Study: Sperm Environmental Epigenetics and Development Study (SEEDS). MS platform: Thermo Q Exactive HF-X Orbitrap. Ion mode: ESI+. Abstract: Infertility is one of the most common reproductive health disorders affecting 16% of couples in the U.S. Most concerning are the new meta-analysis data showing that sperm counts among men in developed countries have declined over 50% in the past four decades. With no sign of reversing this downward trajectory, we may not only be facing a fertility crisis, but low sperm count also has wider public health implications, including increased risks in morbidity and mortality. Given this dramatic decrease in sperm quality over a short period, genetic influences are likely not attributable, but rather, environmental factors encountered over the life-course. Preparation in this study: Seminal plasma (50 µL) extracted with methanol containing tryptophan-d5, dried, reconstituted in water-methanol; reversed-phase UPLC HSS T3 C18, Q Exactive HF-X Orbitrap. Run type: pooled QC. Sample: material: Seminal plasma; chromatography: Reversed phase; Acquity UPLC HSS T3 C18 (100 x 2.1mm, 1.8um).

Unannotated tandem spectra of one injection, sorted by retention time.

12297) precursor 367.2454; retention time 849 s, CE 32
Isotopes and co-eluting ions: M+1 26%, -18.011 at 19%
367.2423 | 10000; 308.2676 | 455; 80.9483 | 884

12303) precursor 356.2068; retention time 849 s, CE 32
162.1107 | 4780; 134.1187 | 2708; 86.0966 | 10000;
80.9479 | 3261; 69.0697 | 4058; 58.0654 | 3052;
56.9958 | 2748

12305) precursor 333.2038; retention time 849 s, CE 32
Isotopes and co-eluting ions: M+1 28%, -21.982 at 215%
333.2045 | 10000; 301.1719 | 785; 297.1848 | 500;
277.1046 | 790; 260.9175 | 395; 220.8834 | 478;
218.8696 | 1469; 202.8741 | 428; 84.9595 | 923

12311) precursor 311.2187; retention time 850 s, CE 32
311.2195 | 10000; 296.9184 | 264; 293.2126 | 266;
284.8793 | 121; 282.8482 | 150; 279.2325 | 363;
241.0425 | 123; 225.0432 | 333; 218.8659 | 134;
209.8822 | 110; 208.8846 | 110; 183.9079 | 114;
135.1174 | 134; 109.1015 | 135; 107.0853 | 171;
95.0857 | 140; 84.9601 | 164; 82.9444 | 128;
81.0694 | 141; 80.9479 | 236; 73.0468 | 129;
69.0699 | 113

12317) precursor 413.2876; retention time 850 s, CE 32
404.3035 | 2676; 385.0580 | 1657; 381.2973 | 2467;
367.0560 | 2252; 302.7743 | 2572; 301.1423 | 10000;
189.0150 | 2122; 184.0717 | 1571; 171.0057 | 3013;
80.9480 | 2338

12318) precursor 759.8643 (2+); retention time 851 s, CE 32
920.8423 | 891; 761.8494 | 512; 759.8568 | 571;
757.8686 | 2517; 612.8975 | 879; 600.8892 | 1271;
599.8932 | 3557; 598.8920 | 10000; 597.8972 | 606;
596.8999 | 831; 584.9054 | 1053; 556.8745 | 486;
538.8656 | 539; 453.9217 | 857; 440.9135 | 915;
439.9160 | 4285; 437.9208 | 496; 435.9226 | 1074;
405.8717 | 1309; 397.9052 | 734; 307.8017 | 491;
291.8068 | 617

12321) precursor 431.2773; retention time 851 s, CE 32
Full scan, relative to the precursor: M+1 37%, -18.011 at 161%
431.2772 | 10000; 80.9479 | 59

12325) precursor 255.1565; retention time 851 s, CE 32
241.0051 | 3891; 240.9403 | 1315; 231.0215 | 1272;
227.0319 | 697; 226.9832 | 2578; 222.9940 | 5913;
213.0099 | 5274; 211.0271 | 678; 208.9791 | 4090;
196.9574 | 1176; 196.9210 | 703; 195.0006 | 3010;
190.9686 | 1503; 186.9328 | 673; 183.0002 | 1131;
176.9916 | 901; 168.9252 | 913; 164.9886 | 2090;
146.9789 | 1069; 139.0730 | 1262; 84.9598 | 10000;
80.9480 | 1425

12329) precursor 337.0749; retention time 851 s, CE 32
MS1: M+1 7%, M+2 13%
337.0755 | 10000; 322.9242 | 210; 319.2357 | 518;
308.9708 | 389; 308.8981 | 288; 301.2151 | 226;
290.9647 | 551; 258.8600 | 234; 248.8766 | 191;
242.9063 | 153; 230.8690 | 168; 220.8831 | 720;
219.8777 | 139; 218.8679 | 1137; 209.1334 | 338;
208.8843 | 359; 202.8730 | 777; 201.8665 | 132;
191.8827 | 137; 190.8736 | 245; 84.9595 | 143;
80.9472 | 188

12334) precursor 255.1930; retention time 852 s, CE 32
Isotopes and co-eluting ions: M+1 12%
255.1935 | 10000; 241.0042 | 360; 240.9378 | 103;
231.0227 | 71; 226.9899 | 229; 222.9938 | 535;
213.0101 | 403; 208.9781 | 399; 203.9391 | 75;
196.9569 | 229; 196.9203 | 81; 194.9994 | 277;
190.9683 | 154; 182.9996 | 78; 176.9906 | 100;
168.9249 | 104; 164.9886 | 195; 146.9782 | 114;
139.0732 | 127; 98.9841 | 77; 84.9598 | 897;
80.9482 | 123

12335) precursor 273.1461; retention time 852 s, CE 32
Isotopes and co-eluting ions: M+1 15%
258.9073 | 224; 243.1000 | 284; 240.9657 | 185;
234.8998 | 205; 221.8872 | 239; 220.9284 | 223;
220.8842 | 2385; 219.8750 | 823; 218.8683 | 1597;
216.8910 | 177; 212.9737 | 624; 203.8811 | 538;
203.0693 | 546; 202.9108 | 211; 202.8739 | 1005;
201.8664 | 531; 185.0574 | 10000; 183.9134 | 201;
84.9599 | 448; 81.0314 | 543; 67.9352 | 565;
51.9405 | 563

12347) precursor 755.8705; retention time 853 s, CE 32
487.8456 | 8857; 439.9222 | 7896; 281.2464 | 6860;
80.9477 | 10000

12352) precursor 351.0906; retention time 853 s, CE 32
351.0899 | 10000; 337.1307 | 857; 336.9357 | 313;
322.9566 | 2307; 319.2153 | 334; 304.9438 | 1530;
274.9775 | 471; 272.9844 | 298; 258.8640 | 352;
234.9020 | 240; 230.8688 | 248; 220.8841 | 1504;
219.8719 | 322; 218.8681 | 1742; 203.8800 | 229;
202.8731 | 1743; 201.8612 | 268; 200.8550 | 303;
139.0152 | 225; 84.9596 | 332; 80.9476 | 278;
67.9347 | 229

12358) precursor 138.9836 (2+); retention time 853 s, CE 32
273.5703 | 8247; 266.6861 | 8210; 263.7432 | 8276;
194.7887 | 8105; 155.8093 | 9383; 150.4121 | 8447;
148.4602 | 8135; 145.7089 | 10000; 121.4206 | 8187;
119.0710 | 7883; 115.6359 | 8863; 106.0529 | 8692;
98.8662 | 9220; 82.7275 | 7808; 82.2057 | 8403;
76.7055 | 8848; 71.3735 | 8477; 67.9324 | 8128;
67.9244 | 8603; 63.0729 | 8143; 61.6123 | 8915;
55.1361 | 8187

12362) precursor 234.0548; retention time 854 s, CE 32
220.0286 | 3364; 219.9827 | 1171; 202.0481 | 10000;
192.0626 | 1881; 174.0526 | 6191; 165.9911 | 1576;
158.9759 | 1829; 156.0407 | 2170; 145.0494 | 8521;
132.9593 | 1569; 116.9627 | 1200; 106.9646 | 1339;
90.9479 | 3062; 84.9597 | 3342; 72.9371 | 3030;
55.9341 | 1516

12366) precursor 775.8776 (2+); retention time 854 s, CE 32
917.8198 | 886; 759.8589 | 921; 758.8611 | 2124;
757.8695 | 3508; 612.8902 | 1603; 600.8920 | 1377;
599.8929 | 3447; 598.8911 | 10000; 597.9053 | 990;
596.8937 | 1284; 584.9045 | 2090; 453.9100 | 778;
440.9196 | 1713; 439.9180 | 6963; 437.9221 | 1356;
435.9216 | 790; 405.8786 | 1250; 397.9054 | 1991;
377.8770 | 766; 303.7996 | 737; 297.8196 | 786;
291.8047 | 1188

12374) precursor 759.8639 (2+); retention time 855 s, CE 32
920.8466 | 883; 759.8640 | 863; 757.8655 | 2864;
755.8537 | 570; 612.8918 | 858; 600.8831 | 837;
599.8902 | 3535; 598.8915 | 10000; 597.8983 | 702;
596.8951 | 1737; 584.9036 | 899; 538.8676 | 540;
453.9261 | 1359; 440.9192 | 869; 439.9151 | 4160;
437.9192 | 758; 435.9279 | 895; 405.8767 | 1229;
397.9021 | 837; 307.8038 | 556; 303.8070 | 537;
291.8068 | 712

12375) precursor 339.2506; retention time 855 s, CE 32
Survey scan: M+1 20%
339.2508 | 10000; 339.0838 | 99; 339.0606 | 122

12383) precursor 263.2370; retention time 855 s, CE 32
245.2261 | 10000; 208.8852 | 1525; 189.1650 | 1502;
175.1488 | 1727; 174.9015 | 1277; 163.1476 | 1780;
161.1325 | 2383; 149.1330 | 1737; 147.1163 | 2318;
135.1174 | 1775; 133.1014 | 3200; 123.1172 | 2233;
121.1008 | 2742; 119.0852 | 1961; 109.1013 | 3963;
107.0858 | 1607; 95.0858 | 5503; 93.0702 | 1720;
84.9595 | 1609; 83.0857 | 1234; 81.0698 | 4248;
67.0544 | 2632

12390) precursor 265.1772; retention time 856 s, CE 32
265.1750 | 10000; 251.0071 | 5688; 237.9080 | 2990;
236.9539 | 3648; 234.9603 | 5226; 232.9948 | 3962;
227.9520 | 9522; 220.9982 | 7839; 208.8856 | 6070;
206.8696 | 3152; 202.9851 | 5377; 201.8636 | 3117;
190.9845 | 2825; 176.9011 | 3502; 146.9749 | 6447;
128.9646 | 2529; 107.0868 | 2556; 96.9379 | 5351;
95.0857 | 2585; 84.9600 | 4934; 72.9378 | 3972

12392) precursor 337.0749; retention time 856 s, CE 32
308.9690 | 2276; 290.9607 | 2270; 258.8639 | 2025;
220.8836 | 4643; 218.8679 | 10000; 208.8820 | 2490;
202.8738 | 4486; 195.1009 | 8259; 190.8740 | 2609;
181.0839 | 8045

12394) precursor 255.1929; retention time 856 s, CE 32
241.0053 | 3792; 240.9381 | 1287; 231.0236 | 671;
227.0314 | 699; 227.0148 | 695; 226.9832 | 2747;
222.9952 | 5444; 213.0106 | 5103; 208.9795 | 3889;
196.9567 | 1658; 196.9193 | 1001; 194.9985 | 2510;
190.9686 | 1276; 186.9353 | 972; 182.9998 | 984;
176.9912 | 876; 166.9451 | 803; 164.9882 | 2166;
146.9786 | 897; 139.0734 | 1373; 84.9598 | 10000;
80.9479 | 1321

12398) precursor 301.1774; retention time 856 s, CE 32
287.0355 | 2342; 286.8571 | 1295; 283.9518 | 1206;
272.8532 | 2234; 269.0261 | 2106; 254.8423 | 1552;
245.0785 | 10000; 240.2248 | 1356; 222.8117 | 1341;
193.0533 | 4663; 175.0437 | 7889; 173.0469 | 5663;
159.0802 | 1515; 155.0371 | 3361; 142.0938 | 1403;
86.0942 | 1331

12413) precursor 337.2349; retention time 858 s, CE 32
337.2304 | 10000; 322.9160 | 321; 319.2259 | 154;
308.9689 | 552; 308.9012 | 352; 290.9577 | 365;
258.8613 | 297; 248.8763 | 232; 234.8999 | 169;
230.8664 | 152; 220.8840 | 938; 219.8681 | 286;
218.8676 | 1211; 216.8899 | 159; 208.8809 | 277;
203.8744 | 253; 202.8717 | 843; 201.8637 | 204;
195.0972 | 185; 190.8703 | 280; 181.0837 | 159;
67.9350 | 198

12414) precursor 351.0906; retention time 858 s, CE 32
351.0897 | 10000; 336.9384 | 314; 322.9567 | 2067;
315.1852 | 280; 304.9433 | 1317; 286.9312 | 188;
274.9765 | 641; 230.8700 | 222; 220.8825 | 1411;
219.8734 | 217; 218.8686 | 1733; 202.8734 | 1440;
201.8661 | 201; 84.9381 | 187; 80.9471 | 232

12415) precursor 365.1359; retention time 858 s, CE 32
365.1334 | 10000; 347.1712 | 308; 336.9338 | 3379;
318.9219 | 530; 230.8642 | 316; 220.8827 | 679;
218.8672 | 1964; 202.8730 | 891; 80.9472 | 392

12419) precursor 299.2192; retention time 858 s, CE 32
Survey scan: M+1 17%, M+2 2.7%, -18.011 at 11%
299.2196 | 10000; 285.0297 | 55

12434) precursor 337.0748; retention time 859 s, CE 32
322.9176 | 2077; 308.9755 | 3541; 304.9436 | 1866;
297.0652 | 3202; 290.9662 | 5821; 279.0599 | 4526;
253.0766 | 3072; 235.0693 | 3038; 230.8678 | 1874;
220.8876 | 6609; 218.8671 | 10000; 208.8856 | 3382;
202.8734 | 7469; 190.8740 | 1860; 91.0551 | 2529

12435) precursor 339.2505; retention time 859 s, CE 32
328.9382 | 3456; 322.9518 | 8509; 321.2569 | 6348;
310.9311 | 9547; 304.9403 | 6826; 297.0626 | 2530;
279.0584 | 2082; 220.8855 | 10000; 218.8686 | 8049;
202.8728 | 9477; 83.0850 | 2260; 80.9482 | 1789

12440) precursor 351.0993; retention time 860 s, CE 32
340.9603 | 1474; 336.9403 | 2091; 322.9564 | 10000;
319.2243 | 1419; 319.1532 | 5548; 304.9402 | 8004;
274.9765 | 1751; 258.8613 | 1505; 243.8141 | 1199;
220.8843 | 8485; 219.8742 | 1469; 218.8688 | 9115;
203.8774 | 1534; 202.8731 | 9406; 201.8645 | 1503;
91.0540 | 2024; 51.9401 | 1089

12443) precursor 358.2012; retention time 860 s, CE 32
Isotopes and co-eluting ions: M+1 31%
269.2470 | 10000; 217.1246 | 541; 91.0548 | 824;
80.9488 | 757; 65.8950 | 403; 60.0308 | 504

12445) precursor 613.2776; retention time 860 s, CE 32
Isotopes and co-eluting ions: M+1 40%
562.9339 | 1181; 335.1266 | 10000; 301.1416 | 1888;
80.9479 | 1212

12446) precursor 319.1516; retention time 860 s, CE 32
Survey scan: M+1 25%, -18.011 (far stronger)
319.1517 | 10000; 304.9401 | 717; 263.0879 | 1149;
234.9002 | 331; 230.8679 | 288; 221.8839 | 257;
220.8840 | 2844; 219.8742 | 513; 218.9122 | 222;
218.8685 | 1833; 216.8889 | 314; 203.8803 | 514;
202.8728 | 1870; 201.8660 | 475; 173.0425 | 922;
155.0311 | 814; 115.0730 | 659; 102.9486 | 247;
91.0543 | 7100; 84.9372 | 314; 67.9350 | 366;
51.9403 | 301

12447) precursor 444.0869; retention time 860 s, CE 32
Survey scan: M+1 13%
296.0331 | 946; 278.0237 | 3052; 266.9608 | 912;
264.0458 | 587; 254.8606 | 345; 248.9492 | 720;
239.9722 | 1870; 232.0201 | 381; 221.9605 | 3904;
211.9765 | 510; 165.9719 | 523; 141.1168 | 384;
105.0332 | 2620; 94.0416 | 505; 91.0543 | 10000;
81.8918 | 378; 80.9489 | 485; 67.8803 | 374;
55.9349 | 1356

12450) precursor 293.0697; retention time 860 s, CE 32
279.0529 | 7587; 271.0860 | 1279; 267.0912 | 830;
264.8261 | 2278; 253.0747 | 10000; 248.9006 | 1081;
235.0633 | 4737; 220.8820 | 3909; 219.8727 | 847;
218.8688 | 1970; 203.8782 | 1095; 202.8745 | 2887;
197.0105 | 1232; 160.9920 | 1707; 149.0492 | 2123;
149.0242 | 1045; 132.9577 | 883; 131.0373 | 3081;
113.0276 | 813; 80.9482 | 1355; 56.9654 | 808;
51.9405 | 971

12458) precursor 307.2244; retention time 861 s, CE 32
278.8495 | 9664; 260.7522 | 4287; 242.9082 | 5022;
222.8875 | 9187; 221.8834 | 5582; 220.8814 | 8709;
218.8688 | 9343; 204.8773 | 7011; 203.8804 | 4903;
202.8749 | 7280; 191.0185 | 4735; 173.0523 | 3679;
153.0019 | 3840; 84.9604 | 4280; 80.9481 | 10000

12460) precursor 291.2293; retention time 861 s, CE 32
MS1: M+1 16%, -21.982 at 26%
263.8284 | 1970; 249.1838 | 4771; 220.8835 | 4595;
219.8701 | 2246; 218.8676 | 10000; 208.8833 | 4357;
202.8733 | 2649; 176.0814 | 2801; 72.9364 | 1789

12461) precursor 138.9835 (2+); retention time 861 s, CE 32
75.5778 | 10000; 70.0431 | 7754; 55.9230 | 7847

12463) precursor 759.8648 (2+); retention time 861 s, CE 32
920.8378 | 912; 757.8685 | 2656; 755.8677 | 515;
612.8862 | 877; 600.8845 | 908; 599.8918 | 3154;
598.8913 | 10000; 597.8943 | 764; 596.8967 | 1497;
584.9064 | 961; 538.8642 | 515; 453.9304 | 1105;
440.9203 | 880; 439.9156 | 4331; 437.9201 | 774;
435.9200 | 1023; 405.8747 | 1083; 397.9044 | 904;
377.8811 | 545; 307.8026 | 504; 297.8168 | 480;
291.8069 | 682

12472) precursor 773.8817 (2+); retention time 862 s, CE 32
1075.8201 | 909; 917.8269 | 1553; 916.8359 | 3564;
771.8654 | 1121; 758.8671 | 1814; 757.8522 | 4255;
755.8759 | 1171; 753.8749 | 1129; 743.8832 | 1375;
612.8910 | 2167; 599.8958 | 4001; 598.8906 | 10000;
597.9034 | 994; 596.8940 | 2930; 594.8880 | 1272;
585.9039 | 1124; 584.9129 | 3076; 453.9163 | 1110;
439.9126 | 4834; 435.9239 | 1069; 405.8776 | 1537;
291.8046 | 1257

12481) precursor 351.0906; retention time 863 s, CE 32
351.0921 | 10000; 340.9655 | 213; 336.9271 | 316;
322.9572 | 1923; 304.9431 | 1644; 292.2344 | 214;
274.9796 | 295; 234.8955 | 246; 230.8693 | 329;
220.8844 | 1754; 219.8738 | 233; 218.8669 | 1718;
216.8905 | 277; 203.8808 | 232; 202.8730 | 1796;
201.8683 | 257; 133.8926 | 215; 116.9704 | 195;
84.9375 | 325; 67.9354 | 208; 60.0570 | 177;
53.9381 | 194

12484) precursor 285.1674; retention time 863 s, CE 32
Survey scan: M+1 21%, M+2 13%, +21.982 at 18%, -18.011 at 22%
285.1683 | 10000; 258.8789 | 203; 256.8831 | 453;
238.8704 | 338; 229.1043 | 2666; 197.0953 | 181;
187.0603 | 193; 173.0419 | 3767; 155.0314 | 3513;
155.0032 | 139; 154.0293 | 196; 134.1173 | 172;
84.9600 | 892; 57.0702 | 173

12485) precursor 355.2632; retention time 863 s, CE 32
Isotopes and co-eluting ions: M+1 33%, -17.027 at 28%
355.2683 | 10000; 337.2560 | 556; 326.1330 | 427;
243.0254 | 1329; 229.0108 | 1107; 213.1652 | 801;
199.1492 | 767; 176.1044 | 437; 145.1015 | 717;
133.1015 | 703; 119.0884 | 456; 107.0856 | 669;
95.0857 | 485; 55.0802 | 393

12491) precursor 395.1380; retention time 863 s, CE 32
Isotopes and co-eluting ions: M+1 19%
395.1321 | 361; 381.1214 | 1654; 363.2178 | 291;
363.1116 | 10000; 311.0739 | 565; 307.0494 | 293;
297.0641 | 7720; 293.0699 | 523; 279.0538 | 8706;
271.0862 | 496; 267.0905 | 397; 261.0444 | 866;
253.0747 | 4768; 235.0642 | 4648; 217.0529 | 619;
197.0124 | 352; 179.0019 | 597; 160.9916 | 483;
149.0494 | 526; 131.0382 | 1433; 113.0279 | 292;
84.9597 | 391

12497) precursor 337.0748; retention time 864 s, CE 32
322.9160 | 1751; 319.2198 | 3838; 308.9648 | 3810;
308.8881 | 2369; 301.2148 | 5494; 297.0607 | 1620;
290.9562 | 3989; 279.0486 | 1538; 253.0725 | 2036;
234.8958 | 1405; 220.8826 | 6219; 219.8724 | 1661;
218.8684 | 10000; 216.8769 | 1653; 208.8804 | 3533;
203.8768 | 1158; 203.1412 | 1196; 202.8726 | 6193;
190.8726 | 1359; 95.0842 | 1029; 81.0694 | 1154;
51.9396 | 1403

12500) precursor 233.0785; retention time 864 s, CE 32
233.0821 | 1231; 219.0605 | 745; 219.0274 | 2027;
217.1591 | 4167; 205.0105 | 1176; 201.0448 | 10000;
191.0591 | 1587; 189.0162 | 897; 187.0645 | 353;
187.0024 | 466; 183.0336 | 605; 175.0013 | 362;
173.0486 | 7830; 171.0051 | 330; 161.0370 | 481;
155.0382 | 2862; 127.0069 | 375; 100.9908 | 1037;
99.0801 | 916; 84.9597 | 2200; 57.0702 | 979;
56.9651 | 593

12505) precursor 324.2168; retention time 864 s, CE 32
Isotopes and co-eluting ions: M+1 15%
309.9319 | 5633; 308.9767 | 5367; 302.8036 | 2596;
297.0655 | 3156; 296.9509 | 7371; 290.9600 | 3092;
279.0548 | 6270; 220.8841 | 10000; 219.8693 | 5289;
218.8692 | 7078; 209.8833 | 3400; 208.8825 | 3367;
202.8741 | 6152; 191.8730 | 2771; 80.9478 | 4965

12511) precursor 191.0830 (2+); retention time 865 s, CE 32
191.0848 | 10000; 163.9771 | 3538; 163.0277 | 1194;
159.9820 | 1072; 159.0479 | 701; 158.9531 | 664;
145.9669 | 7739; 145.0168 | 665; 144.9597 | 944;
144.9369 | 5532; 135.1169 | 2520; 130.9617 | 720;
127.9559 | 2781; 126.9263 | 8525; 121.1003 | 1539;
115.9661 | 1072; 109.1006 | 812; 107.0851 | 867;
95.0857 | 1102; 84.9596 | 738; 83.9298 | 1208;
67.9348 | 728

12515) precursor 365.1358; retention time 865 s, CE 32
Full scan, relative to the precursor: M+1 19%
337.9373 | 1624; 336.9332 | 10000; 318.9198 | 1809;
220.8837 | 3171; 218.8672 | 7445; 217.1625 | 1084;
203.8809 | 1329; 202.8742 | 2440; 80.9476 | 1954

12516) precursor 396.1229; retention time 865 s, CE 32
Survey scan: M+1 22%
364.1179 | 10000; 311.2086 | 8193; 298.0666 | 4575;
297.0684 | 3379; 280.0577 | 6968; 267.0299 | 5083;
253.0759 | 4028; 249.0179 | 4304; 236.0662 | 3833;
165.9711 | 5293; 105.0337 | 8018; 80.9478 | 5903

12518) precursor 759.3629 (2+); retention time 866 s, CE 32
920.8475 | 812; 755.8622 | 594; 743.8809 | 475;
612.8903 | 888; 600.8944 | 903; 599.8920 | 3215;
598.8911 | 10000; 597.9139 | 750; 596.8931 | 1886;
584.9080 | 1036; 538.8704 | 617; 453.9252 | 1164;
440.9159 | 797; 439.9160 | 4036; 437.9181 | 1018;
435.9176 | 1017; 423.8922 | 483; 405.8719 | 1266;
397.9055 | 762; 377.8822 | 476; 308.8080 | 491;
291.8032 | 827

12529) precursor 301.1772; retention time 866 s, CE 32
178.4717 | 10000; 85.0955 | 9675

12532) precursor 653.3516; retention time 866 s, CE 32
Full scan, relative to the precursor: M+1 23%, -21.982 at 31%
653.3506 | 10000; 465.2475 | 2705; 437.2162 | 1506;
227.1251 | 1058; 211.0935 | 2054; 199.1690 | 1014;
184.0722 | 3396; 80.9481 | 947

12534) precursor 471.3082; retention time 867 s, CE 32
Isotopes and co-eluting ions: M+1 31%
471.3105 | 10000; 80.9480 | 1544; 79.6286 | 884;
75.7850 | 844; 72.1409 | 818; 52.9743 | 876

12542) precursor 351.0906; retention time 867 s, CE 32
351.0916 | 10000; 340.9665 | 314; 322.9561 | 1989;
304.9435 | 1425; 274.9804 | 398; 272.9837 | 275;
258.8592 | 252; 230.8683 | 213; 220.8831 | 1244;
218.8697 | 1664; 216.8920 | 257; 203.8804 | 207;
202.8733 | 1346; 201.8656 | 196; 139.0172 | 256;
95.0871 | 193; 84.9374 | 201; 80.9483 | 298;
67.9347 | 192

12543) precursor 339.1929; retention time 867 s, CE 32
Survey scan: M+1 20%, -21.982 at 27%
339.1896 | 10000; 322.9510 | 82; 310.9282 | 114;
304.9392 | 79; 220.8818 | 61; 202.8729 | 109

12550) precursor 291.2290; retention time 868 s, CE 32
276.9434 | 1517; 263.8338 | 1652; 263.0836 | 1183;
262.9299 | 1729; 262.8241 | 1628; 259.1178 | 3094;
249.1858 | 5269; 236.8821 | 1445; 234.8987 | 1641;
220.8846 | 4814; 219.8740 | 2062; 218.8672 | 10000;
208.8832 | 2905; 202.8726 | 2195; 201.8654 | 1602;
176.0805 | 2572; 110.0568 | 1094; 84.9606 | 2285;
84.9376 | 1565; 72.9375 | 2752; 67.9352 | 1629;
51.9403 | 2253

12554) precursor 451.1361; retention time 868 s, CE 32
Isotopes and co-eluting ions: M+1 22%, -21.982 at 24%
451.1347 | 10000; 85.0284 | 2986; 80.9479 | 2671

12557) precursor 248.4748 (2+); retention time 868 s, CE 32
227.4519 | 2280; 220.9945 | 2830; 220.9065 | 10000;
217.0110 | 2277; 216.0165 | 2817; 206.9784 | 3198;
202.9827 | 6011; 202.8956 | 9590; 192.9127 | 2546;
188.9688 | 7354; 184.8866 | 3574; 174.8998 | 2205;
170.9568 | 4709; 163.0393 | 2081; 159.0655 | 3103;
156.8912 | 2468; 152.9485 | 2681; 139.0735 | 1938;
99.0803 | 5142; 90.9869 | 2512; 80.9483 | 2869;
58.9610 | 1932

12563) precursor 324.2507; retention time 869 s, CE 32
314.9628 | 3928; 309.9349 | 3035; 308.9721 | 4935;
296.9528 | 7187; 290.9601 | 3500; 278.9417 | 2484;
220.8835 | 7776; 219.8712 | 5173; 218.8703 | 6206;
209.8833 | 4343; 208.8804 | 3227; 203.8806 | 2220;
202.8732 | 10000; 102.9465 | 1996; 84.9389 | 2074;
80.9479 | 5201; 72.9364 | 2030; 67.9350 | 1845

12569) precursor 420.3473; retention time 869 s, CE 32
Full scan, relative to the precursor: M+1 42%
420.3513 | 10000; 298.3090 | 4119; 242.7878 | 677;
149.0598 | 8838; 105.0331 | 1193; 88.0754 | 1628;
80.9486 | 766

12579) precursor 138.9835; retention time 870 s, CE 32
120.2876 | 10000; 102.6794 | 8999; 72.6751 | 9058;
63.0437 | 9028; 52.4688 | 8657

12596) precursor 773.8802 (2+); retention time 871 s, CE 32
930.8518 | 835; 917.8376 | 1627; 916.8367 | 3630;
914.8351 | 815; 771.8748 | 1493; 758.8621 | 1588;
757.8624 | 3911; 755.8661 | 1207; 743.8927 | 916;
612.8986 | 1686; 599.8839 | 2571; 598.8904 | 10000;
596.9019 | 2292; 594.8996 | 950; 584.9008 | 2090;
453.9262 | 1042; 440.9192 | 907; 439.9183 | 4355;
437.9178 | 1343; 435.9210 | 1259; 405.8770 | 1357;
397.9044 | 991
